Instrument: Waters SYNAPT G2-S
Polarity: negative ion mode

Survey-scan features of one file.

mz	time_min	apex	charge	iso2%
201.112	6.72	1.0e4	-	-
643.357	6.72	8.9e3	1	-
259.153	6.72	8.2e3	-	-
405.207	6.72	7.3e3	1	-
483.179	6.72	7.1e3	-	-
581.287	6.72	7.0e3	-	-
515.277	6.72	5.5e3	1	-
367.208	6.72	4.6e3	-	-
181.123	6.72	4.6e3	-	-
353.229	6.72	3.7e3	-	-
507.215	6.72	3.7e3	-	-
464.230	6.72	3.4e3	-	-
331.136	6.72	3.2e3	-	-
397.143	6.72	3.2e3	-	-
281.136	6.72	2.3e3	-	-
427.191	6.78	3.2e4	1	-
391.228	6.78	1.3e4	-	-
343.135	6.78	1.1e4	-	-
583.301	6.78	8.4e3	1	-
527.277	6.78	8.4e3	-	-
532.303	6.78	6.8e3	-	-
383.166	6.78	3.9e3	-	-
167.107	6.78	3.5e3	-	-
437.173	6.78	2.5e3	-	-
315.178	6.78	2.3e3	-	-
671.387	6.78	2.1e3	-	-
481.199	6.86	3.1e4	-	-
227.127	6.86	2.8e4	-	-
415.191	6.86	2.0e4	1	-
349.198	6.86	1.2e4	-	-
429.206	6.86	8.7e3	1	-
467.257	6.86	7.2e3	-	-
407.273	6.86	6.9e3	-	-
459.216	6.86	6.7e3	1	-
457.199	6.86	6.2e3	-	-
419.186	6.86	3.5e3	-	-
169.123	6.86	3.4e3	-	-
437.211	6.86	3.1e3	-	-
441.132	6.86	3.0e3	-	-
449.232	6.86	2.6e3	-	-
